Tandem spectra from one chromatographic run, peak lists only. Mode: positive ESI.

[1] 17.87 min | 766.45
386.656	4
498.487	7
544.334	4
563.156	5
638.945	9
640.271	6
688.076	5
704.264	5
712.343	9
721.839	4
722.481	5
723.274	4
730.324	36
731.356	18
738.148	6
747.222	5
748.148	100
748.769	10

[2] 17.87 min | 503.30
357.163	4
375.176	12
376.271	4
399.060	4
429.119	4
431.242	4
439.128	4
441.283	5
443.300	7
457.220	11
458.106	8
459.100	6
467.175	26
468.117	7
475.133	5
484.697	8
485.202	100
486.112	9

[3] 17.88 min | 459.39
277.278	4
314.319	4
331.101	13
332.127	7
352.950	4
395.224	7
397.307	5
399.193	6
404.992	4
409.243	4
413.149	8
414.126	12
415.161	6
423.143	27
424.222	4
440.707	6
441.216	100
442.060	12

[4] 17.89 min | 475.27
329.148	6
347.306	8
348.168	2
370.421	2
379.195	2
386.988	2
393.094	3
395.207	3
411.154	6
421.220	3
429.063	12
430.225	4
431.386	3
438.270	2
439.100	12
455.944	7
457.165	100
458.261	7

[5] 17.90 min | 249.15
147.161	3
149.079	4
161.209	5
165.003	3
175.158	4
185.091	5
187.224	3
189.057	10
191.010	6
193.095	6
203.082	12
205.127	6
207.072	18
212.994	8
217.180	5
221.044	8
231.091	100
232.061	6

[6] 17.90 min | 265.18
123.146	3
151.127	3
173.121	3
175.034	3
176.954	3
187.155	4
191.100	7
203.135	5
205.091	26
206.946	5
209.116	3
219.029	14
221.170	7
223.000	5
229.084	10
237.184	6
247.064	100
248.227	4

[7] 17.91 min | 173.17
59.989	2
113.025	2
113.948	2
115.965	19
116.990	30
129.105	3
130.100	26
131.014	100
131.879	35
140.908	2
144.966	10
154.829	11

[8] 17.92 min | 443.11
279.958	3
297.098	13
298.113	19
315.118	11
316.145	5
361.241	4
379.242	8
380.089	4
381.310	5
383.237	5
389.082	4
397.152	23
398.113	7
399.090	16
407.150	21
424.163	24
425.091	100
426.002	5

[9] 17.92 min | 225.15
81.050	4
94.883	5
99.964	18
108.907	14
122.916	9
126.964	4
147.036	5
151.019	8
165.097	8
169.016	5
179.065	14
181.019	7
183.016	12
189.005	7
197.226	17
207.089	100
208.035	6
210.098	15

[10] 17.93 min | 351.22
181.012	2
251.283	2
255.208	2
269.241	3
271.011	2
277.159	5
289.237	4
291.307	6
297.122	5
305.005	13
307.143	6
309.058	3
315.097	14
319.207	4
323.222	3
332.176	2
333.118	100
334.081	4

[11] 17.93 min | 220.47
125.045	7
146.074	12
151.041	7
160.092	8
161.104	13
175.082	9
176.118	13
176.896	18
178.133	23
179.094	18
190.919	11
192.075	28
192.920	30
202.020	100
202.996	71
204.028	31
204.963	14
206.196	11

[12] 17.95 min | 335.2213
207.027	3
249.011	3
257.104	6
260.940	4
271.091	6
273.094	7
275.159	7
277.168	3
278.989	3
281.194	8
289.233	17
291.317	4
293.116	3
299.152	20
307.153	4
316.205	3
317.074	100
317.840	3

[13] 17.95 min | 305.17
202.990	4
216.957	3
223.208	3
226.890	5
241.039	8
243.235	4
244.104	5
245.227	10
247.134	3
249.058	4
259.067	22
261.065	4
263.029	6
269.130	12
272.923	3
277.135	9
286.125	4
287.042	100

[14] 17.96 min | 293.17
163.095	3
214.955	2
219.119	14
220.187	4
221.089	3
229.092	6
233.030	4
237.230	3
247.166	13
248.247	3
249.174	5
251.098	3
257.133	16
261.005	4
265.195	8
274.319	5
275.052	100
276.023	3

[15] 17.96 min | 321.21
161.097	2
191.050	3
207.131	5
229.178	3
243.304	5
247.158	3
257.101	7
259.245	4
260.980	13
263.125	4
265.074	4
275.070	18
277.272	3
279.124	5
285.197	13
289.231	6
293.267	7
303.057	100

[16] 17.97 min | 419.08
291.247	9
323.272	4
337.203	3
355.134	7
363.038	4
372.276	4
373.099	12
374.225	4
375.102	5
382.256	5
383.173	9
386.879	3
389.089	8
400.099	19
401.125	54
402.940	10
404.034	100
404.989	19

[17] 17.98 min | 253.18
164.997	3
173.011	2
183.177	4
191.124	3
193.000	6
195.154	4
197.092	9
207.104	16
207.920	3
209.179	5
210.999	5
217.095	7
221.165	3
225.146	9
235.086	100
236.083	5
238.120	3

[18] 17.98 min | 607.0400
477.041	6
478.295	9
499.383	8
525.258	11
542.085	9
542.904	13
544.148	6
545.191	10
546.298	10
547.256	10
561.204	17
563.230	7
569.323	8
570.358	15
571.075	25
588.124	55
589.070	100
590.350	6

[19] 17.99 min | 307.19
201.175	5
202.853	4
216.995	4
219.280	3
243.277	3
245.041	5
247.055	9
249.019	7
253.083	4
261.037	17
263.121	4
265.231	4
271.054	14
275.147	6
279.223	16
288.211	4
289.156	100
290.013	8

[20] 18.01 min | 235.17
122.905	4
133.175	4
135.176	5
147.168	8
151.191	6
159.132	6
161.093	5
174.972	41
177.119	7
179.058	34
189.014	23
191.000	6
193.151	20
199.117	12
207.116	14
217.092	100
217.932	6
220.129	6

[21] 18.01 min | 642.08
335.082	9
455.172	7
513.271	13
515.196	10
578.088	10
579.136	15
580.153	7
587.059	6
588.688	15
597.168	11
598.681	6
605.244	8
606.058	27
606.763	15
611.109	6
623.204	100
624.220	41
625.174	14

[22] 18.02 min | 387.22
151.054	3
179.095	5
179.994	14
207.136	5
259.201	2
289.143	2
304.960	3
309.339	2
313.129	5
322.974	4
325.247	9
327.031	5
341.070	13
343.157	3
351.172	10
355.229	6
359.255	8
369.119	100

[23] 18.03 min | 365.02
106.967	6
125.009	30
195.000	5
201.990	10
220.081	16
237.012	7
248.040	15
249.126	7
301.168	7
306.849	23
318.199	5
319.180	14
322.835	12
328.242	5
329.061	22
346.116	30
347.032	100
348.199	5

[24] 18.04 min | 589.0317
317.170	16
425.244	6
430.410	8
461.229	22
465.246	8
489.256	7
509.329	7
510.473	10
524.269	8
535.181	10
543.165	9
544.474	7
545.284	14
552.227	34
553.086	34
570.126	53
571.130	100
572.076	9

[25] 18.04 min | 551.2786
353.359	4
361.223	5
387.171	5
423.237	6
425.222	6
469.249	10
479.187	5
486.945	13
489.237	4
505.046	7
506.146	13
507.345	11
515.115	50
521.037	4
531.860	5
532.913	100
533.439	20
534.193	14

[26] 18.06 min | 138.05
95.119	2
96.018	100
96.893	39
110.010	36
119.990	41
121.012	11

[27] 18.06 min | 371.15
243.116	4
259.177	3
289.204	4
293.104	7
297.129	6
307.125	5
309.232	5
311.132	17
313.113	3
321.086	6
325.152	17
327.190	6
329.321	6
335.085	12
338.987	46
341.099	6
352.189	12
353.124	100

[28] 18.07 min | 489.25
285.338	3
343.226	4
361.164	6
407.223	3
408.490	3
414.932	3
425.222	7
426.084	4
427.155	5
429.133	7
443.222	13
444.015	6
452.338	4
453.172	22
457.261	5
470.093	6
471.091	100
472.222	3

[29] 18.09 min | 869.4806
275.197	9
454.181	9
468.067	7
605.399	13
631.265	6
646.254	8
647.222	16
655.213	8
664.299	18
665.307	8
673.305	14
833.381	8
834.454	11
841.354	11
842.455	9
851.439	100
852.326	78
853.326	7

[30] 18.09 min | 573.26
391.183	8
427.097	4
435.180	21
436.308	7
445.185	17
501.083	7
509.389	4
511.249	6
517.185	17
527.349	4
528.253	6
529.364	26
530.449	5
536.606	9
537.178	15
554.292	18
555.126	100
556.192	9

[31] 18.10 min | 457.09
293.086	9
302.238	3
311.194	6
312.172	3
329.167	18
330.253	5
383.094	4
393.065	8
397.081	6
403.249	3
411.162	15
413.154	7
420.241	11
421.098	17
429.058	5
438.125	30
439.078	100
440.228	3

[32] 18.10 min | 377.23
235.299	2
249.174	5
250.175	2
287.191	2
299.193	2
303.207	2
313.184	6
316.244	2
317.125	3
319.215	3
331.143	12
332.136	3
333.260	3
341.083	11
345.258	3
358.199	10
359.168	100
360.189	3

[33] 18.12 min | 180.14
93.042	2
107.016	3
109.951	7
121.126	3
122.063	2
123.936	100
134.040	2
135.115	3
136.987	24
137.998	23
145.038	4
151.995	7
161.993	11
162.912	5

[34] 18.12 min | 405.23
269.234	3
277.185	7
278.307	5
303.205	3
325.227	3
341.378	5
343.057	5
345.365	5
347.052	7
359.108	20
360.278	7
361.274	7
369.206	16
373.083	7
377.173	5
386.278	6
387.115	100
388.021	8

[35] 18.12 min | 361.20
215.149	4
233.047	7
261.141	4
283.244	4
289.037	4
297.134	6
301.226	9
303.132	5
315.138	20
316.210	7
317.188	8
318.190	4
319.256	3
325.062	22
329.206	4
342.179	5
343.115	100
344.057	8

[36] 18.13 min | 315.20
173.154	5
187.194	3
205.073	2
227.016	2
230.987	2
233.124	3
237.157	4
241.068	9
251.158	8
253.140	4
255.086	6
259.202	3
269.188	17
273.068	3
279.074	20
287.125	9
297.073	100
297.742	4

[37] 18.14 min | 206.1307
80.983	16
92.983	6
94.966	11
96.965	13
107.007	8
109.124	9
110.935	12
114.021	8
135.017	100
146.184	3
150.017	3
153.055	99
162.182	3
163.100	3
164.016	5
170.025	72
177.995	5
187.980	24

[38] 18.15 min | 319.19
163.016	3
191.071	4
227.171	4
229.216	3
230.968	4
241.033	4
245.080	5
255.114	13
257.063	6
259.057	11
261.055	7
263.185	4
273.144	25
275.154	4
283.107	19
287.243	3
291.142	4
301.188	100

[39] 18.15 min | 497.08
369.190	100
416.899	3
419.121	2
423.309	3
433.038	7
434.038	5
435.269	3
436.959	3
443.280	4
450.884	6
451.454	4
452.118	5
453.359	3
460.982	10
461.726	3
478.252	14
479.118	46
480.207	7

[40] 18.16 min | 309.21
193.125	2
195.066	3
229.284	3
235.125	3
245.129	4
247.203	3
249.100	13
253.266	2
255.211	2
263.125	12
265.261	3
267.077	4
273.074	16
277.032	4
281.017	3
290.145	4
291.096	100
291.945	5

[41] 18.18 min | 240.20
95.077	8
109.043	3
120.991	4
123.137	3
128.093	20
130.059	86
177.107	7
180.088	6
184.148	5
187.100	28
194.157	9
195.000	3
196.101	4
198.211	6
205.196	13
212.158	4
222.132	79
223.069	100

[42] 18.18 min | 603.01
224.268	4
439.125	9
457.110	8
474.456	6
475.243	14
476.117	11
521.311	9
531.213	4
538.725	5
556.988	6
557.528	4
558.290	5
559.342	12
566.037	10
566.904	34
584.363	100
585.108	98
586.327	4

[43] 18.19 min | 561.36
387.377	2
415.116	5
433.290	10
434.182	2
487.354	2
497.100	3
499.269	4
501.200	2
503.434	2
514.812	3
515.967	4
517.053	4
525.028	10
526.115	3
542.159	3
543.084	46
544.057	7
561.356	100

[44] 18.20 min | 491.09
327.117	7
345.063	26
363.213	19
364.254	4
389.102	5
391.156	5
427.164	7
430.264	12
437.351	8
445.094	8
446.339	4
447.389	9
453.146	4
454.186	3
455.030	33
471.880	3
472.762	100
473.295	28

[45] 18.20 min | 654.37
394.191	7
424.181	3
442.229	16
452.276	3
460.197	100
478.048	9
500.325	2
526.360	5
527.221	4
555.323	4
591.309	3
592.034	2
601.277	3
611.971	5
618.049	8
619.056	7
636.220	58
637.124	7

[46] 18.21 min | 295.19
193.021	3
199.162	3
211.036	3
221.236	5
227.065	3
231.028	4
235.111	6
237.204	5
239.256	3
249.116	26
251.150	3
253.155	4
259.124	14
263.059	7
265.127	5
267.097	14
277.116	100
277.987	3

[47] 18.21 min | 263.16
161.101	3
185.155	11
189.219	5
191.089	3
199.212	4
201.074	4
203.087	14
205.131	4
207.197	5
217.171	19
218.167	3
219.267	7
221.113	11
227.216	13
231.108	4
235.067	13
245.025	100
246.037	5

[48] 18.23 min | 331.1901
205.096	2
215.227	3
225.103	3
239.201	3
243.051	4
249.227	3
257.268	3
267.281	6
269.193	6
271.152	5
275.085	3
277.186	3
285.146	18
287.156	6
295.089	13
299.061	3
303.282	5
313.095	100

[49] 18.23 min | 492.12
281.906	6
328.040	8
337.170	10
346.222	11
364.121	12
392.258	7
427.249	5
429.106	16
437.465	4
447.213	13
448.063	4
454.852	6
455.453	11
456.159	11
457.050	20
473.186	37
474.063	100
475.032	26

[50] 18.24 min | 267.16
99.872	8
123.028	4
169.059	4
183.072	5
203.025	6
205.178	5
207.087	12
209.096	7
213.151	5
221.154	19
223.128	6
225.213	9
231.095	22
235.050	6
237.164	4
239.004	16
249.062	100
250.158	4

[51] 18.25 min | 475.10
347.255	8
348.257	3
393.108	7
411.104	9
413.112	6
415.159	4
416.135	3
417.059	3
421.200	5
428.497	3
429.185	14
430.105	5
431.000	4
438.149	10
438.989	23
446.976	4
456.202	41
457.136	100

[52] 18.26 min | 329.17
181.094	3
231.062	2
241.073	2
247.161	3
249.101	2
255.161	5
265.262	6
267.159	3
269.158	6
271.150	2
275.072	4
283.114	23
285.103	3
293.164	33
297.131	5
301.168	6
311.179	100
312.065	8

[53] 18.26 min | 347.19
170.108	4
209.023	3
219.091	3
223.056	3
227.210	5
247.149	3
265.142	5
273.016	3
283.138	8
287.013	8
288.836	3
291.203	5
301.166	16
303.125	4
311.108	18
319.010	3
329.128	100
329.954	3

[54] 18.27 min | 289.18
151.018	9
187.125	3
201.094	4
205.066	3
215.105	6
216.906	3
219.124	3
225.261	3
229.073	14
233.181	8
243.123	30
245.075	6
247.119	8
253.319	14
257.055	3
261.154	5
271.088	100
272.120	6

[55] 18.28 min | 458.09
276.131	6
293.170	9
294.150	8
311.141	10
312.121	9
315.013	12
329.149	21
330.116	20
393.039	7
395.140	6
411.085	9
411.958	7
413.111	15
421.115	19
422.031	10
439.175	100
440.135	53
440.949	5

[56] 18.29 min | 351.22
223.272	4
235.167	3
259.128	2
267.163	2
273.122	4
287.055	3
289.142	3
291.129	6
293.254	3
296.929	3
305.139	15
306.048	4
306.995	3
309.155	3
315.079	16
323.163	5
333.057	100
334.069	7

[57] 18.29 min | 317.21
177.153	3
185.104	2
200.034	3
213.164	3
215.216	2
217.074	3
229.083	4
239.192	4
243.188	3
253.135	4
257.148	14
261.110	3
271.152	21
273.307	4
275.215	4
281.224	15
289.175	6
299.120	100

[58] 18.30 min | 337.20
173.166	14
191.049	5
209.086	9
210.212	5
259.275	2
263.167	4
273.091	5
276.981	9
283.079	3
291.149	16
293.160	3
295.098	3
301.073	17
305.159	3
309.077	4
318.207	5
319.121	100
320.073	5

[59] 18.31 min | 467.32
158.981	5
175.158	5
283.117	5
339.251	4
340.145	7
367.331	4
377.280	4
385.201	7
403.100	13
404.704	5
406.905	6
413.264	8
421.133	22
423.220	12
429.443	4
431.061	25
449.086	100
449.889	33

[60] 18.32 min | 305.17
158.899	3
163.064	16
205.121	3
217.101	3
229.108	3
231.126	4
241.054	6
245.151	11
247.140	8
249.203	3
259.167	18
261.130	4
262.088	3
263.101	5
269.239	13
277.056	6
286.242	6
287.081	100

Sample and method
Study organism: Coral reef sea water
Acquired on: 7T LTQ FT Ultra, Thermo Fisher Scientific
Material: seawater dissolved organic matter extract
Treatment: off reef seawater
Method: reverse phase LC, positive ESI, FT-ICR
Setting: near-shore hard bottom reef
Project: MetaboLights MTBLS281 - GNPS Sponge exhalent seawater contains a unique chemical profile of dissolved organic matter
